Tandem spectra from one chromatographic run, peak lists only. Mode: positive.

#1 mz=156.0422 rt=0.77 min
156.042 <999> | 113.964 <879> | 131.974 <695> | 72.937 <639>
90.948 <334> | 74.097 <164> | 115.964 <95> | 108.958 <88>
130.063 <88> | 102.948 <52> | 132.959 <49> | 114.966 <37>
133.975 <37> | 132.977 <36> | 73.938 <29>

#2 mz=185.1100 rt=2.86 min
84.960 <999> | 162.007 <397> | 102.970 <391> | 143.997 <104>
120.981 <100> | 116.002 <56> | 123.851 <42> | 141.154 <39>

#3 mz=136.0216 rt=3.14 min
136.022 <999> | 107.049 <52> | 91.054 <45> | 112.126 <30>
93.070 <28> | 107.086 <28> | 55.935 <23>

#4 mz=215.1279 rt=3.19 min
157.026 <999> | 176.938 <990> | 84.960 <760> | 158.928 <415>
204.933 <372> | 194.949 <355> | 102.970 <267> | 74.097 <90>
120.980 <79> | 154.075 <74> | 146.098 <71>

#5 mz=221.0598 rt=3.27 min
175.028 <999> | 193.038 <651> | 157.018 <120> | 56.965 <118>
90.977 <116> | 84.960 <40> | 174.986 <33>

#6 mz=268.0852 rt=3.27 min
245.070 <999> | 263.080 <626> | 227.059 <428> | 107.049 <68>

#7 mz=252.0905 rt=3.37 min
229.074 <999> | 247.085 <584> | 60.911 <50>

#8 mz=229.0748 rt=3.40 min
229.074 <999> | 206.929 <55> | 157.957 <50> | 113.910 <49>
85.903 <47> | 71.913 <43>

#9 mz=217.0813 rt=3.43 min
157.026 <999> | 217.082 <646> | 198.149 <84> | 180.138 <83>
78.962 <50> | 67.933 <45>

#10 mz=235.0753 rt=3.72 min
189.043 <999> | 171.033 <516> | 207.054 <255> | 56.965 <102>
71.952 <39> | 153.021 <35>

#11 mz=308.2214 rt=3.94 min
308.221 <999> | 290.211 <272> | 285.101 <168> | 267.089 <54>
262.218 <28> | 245.104 <26> | 267.158 <26> | 152.119 <21>

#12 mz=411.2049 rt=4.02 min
243.090 <999> | 261.101 <577> | 411.207 <222> | 225.079 <42>
91.922 <35> | 98.127 <34> | 64.026 <31>

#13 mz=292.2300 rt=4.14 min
292.227 <999> | 274.217 <296> | 185.044 <65> | 109.100 <61>
103.124 <58>

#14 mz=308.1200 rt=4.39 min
303.111 <999> | 285.100 <916> | 267.090 <245> | 304.114 <38>
286.105 <36> | 257.107 <31>

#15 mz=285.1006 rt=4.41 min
285.101 <999> | 267.091 <246> | 56.965 <34>

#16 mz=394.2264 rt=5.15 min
353.200 <999> | 335.189 <518> | 371.211 <518> | 354.204 <120>
317.178 <77> | 336.193 <53> | 372.217 <52> | 352.166 <37>

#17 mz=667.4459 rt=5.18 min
353.200 <999> | 371.211 <842> | 335.189 <420> | 354.202 <86>
372.215 <61> | 317.179 <52>

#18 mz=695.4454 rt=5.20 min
359.217 <999> | 358.206 <114> | 360.220 <112> | 357.201 <64>
491.847 <36> | 533.170 <34> | 610.710 <31> | 114.026 <30>

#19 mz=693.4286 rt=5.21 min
357.202 <999> | 359.217 <166> | 358.204 <139> | 465.521 <31>

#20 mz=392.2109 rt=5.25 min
369.195 <999> | 351.185 <899> | 333.174 <345> | 255.091 <331>
237.080 <183> | 243.091 <127> | 352.189 <118> | 387.207 <57>
257.106 <57> | 370.195 <56> | 295.160 <52> | 273.101 <46>
225.079 <37> | 251.095 <36> | 81.070 <32> | 149.024 <31>
291.119 <31>

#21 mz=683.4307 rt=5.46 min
351.161 <999> | 371.211 <702> | 353.200 <482> | 369.173 <259>
372.215 <74> | 352.164 <63> | 387.181 <63> | 354.205 <62>
291.279 <50> | 233.939 <50> | 117.069 <39>

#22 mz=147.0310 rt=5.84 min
124.015 <999> | 123.964 <708> | 142.026 <168> | 64.928 <124>
122.019 <88> | 105.070 <70> | 97.008 <38> | 147.031 <32>

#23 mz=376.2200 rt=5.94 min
353.201 <999> | 335.190 <470> | 371.211 <185> | 354.205 <76>
267.860 <51> | 187.066 <50> | 287.086 <45> | 72.898 <40>
96.087 <38> | 56.983 <35>

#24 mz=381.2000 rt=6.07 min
353.200 <999> | 335.189 <363> | 371.209 <273> | 354.205 <49>
311.883 <45> | 359.217 <40> | 287.922 <37> | 217.096 <31>

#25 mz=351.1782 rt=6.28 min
351.178 <999> | 279.156 <33> | 294.708 <32> | 97.948 <30>
153.963 <28> | 89.024 <28> | 51.052 <26>

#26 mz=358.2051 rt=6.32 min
335.189 <999> | 317.178 <327> | 353.199 <283> | 336.192 <89>
56.965 <55> | 358.204 <35>

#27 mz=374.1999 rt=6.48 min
351.185 <999> | 333.174 <590> | 369.197 <202> | 352.186 <108>
334.177 <36>

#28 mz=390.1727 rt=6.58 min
349.145 <999> | 367.157 <817> | 351.185 <77> | 140.045 <71>
73.912 <54> | 214.188 <53> | 130.835 <53> | 89.126 <47>

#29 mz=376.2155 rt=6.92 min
335.189 <999> | 353.200 <840> | 336.192 <74> | 327.183 <72>
81.070 <68> | 221.163 <61> | 68.958 <58> | 77.018 <55>
66.025 <53>

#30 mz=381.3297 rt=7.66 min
381.330 <999> | 145.043 <205> | 129.048 <175> | 158.037 <47>
155.111 <46> | 215.822 <41>

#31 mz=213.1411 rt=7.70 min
149.940 <999> | 213.142 <297> | 131.930 <246> | 90.903 <135>
88.076 <118> | 148.969 <111> | 148.944 <93> | 172.956 <89>
129.048 <52> | 167.950 <51> | 195.131 <32> | 130.958 <32>

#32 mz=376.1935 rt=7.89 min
335.166 <999> | 333.151 <210> | 353.179 <152> | 336.172 <65>
331.133 <59> | 283.226 <38> | 151.075 <35>

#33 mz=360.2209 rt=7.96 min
337.205 <999> | 319.194 <416> | 338.209 <111> | 355.217 <85>
360.220 <34> | 320.196 <31>

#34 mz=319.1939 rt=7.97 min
319.194 <999> | 56.965 <268> | 146.996 <58>

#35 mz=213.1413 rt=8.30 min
149.940 <999> | 213.142 <287> | 131.930 <265> | 167.951 <113>
88.076 <98> | 148.943 <92> | 145.043 <78> | 90.903 <74>
172.956 <68> | 195.132 <40> | 129.048 <38> | 158.027 <38>
141.000 <37> | 121.957 <35>

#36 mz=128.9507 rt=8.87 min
86.006 <999> | 111.968 <246> | 59.931 <201> | 128.951 <197>
55.935 <165> | 118.968 <165> | 95.012 <159> | 85.007 <84>
88.076 <74> | 112.967 <62> | 77.001 <55> | 88.968 <51>
59.061 <49> | 72.937 <45> | 90.948 <42> | 70.065 <40>
104.952 <39> | 106.943 <38>

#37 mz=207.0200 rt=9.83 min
115.964 <999> | 133.975 <459> | 184.002 <141> | 165.991 <69>
156.991 <50> | 116.972 <46>

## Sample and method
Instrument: Q Exactive
Preparation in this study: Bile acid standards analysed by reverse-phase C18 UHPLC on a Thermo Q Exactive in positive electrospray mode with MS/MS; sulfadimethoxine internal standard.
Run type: standard
Method: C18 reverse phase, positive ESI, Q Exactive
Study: ONR Primary Bile acids
Keywords: GNPS, Metabolomics, Bile acids
Repository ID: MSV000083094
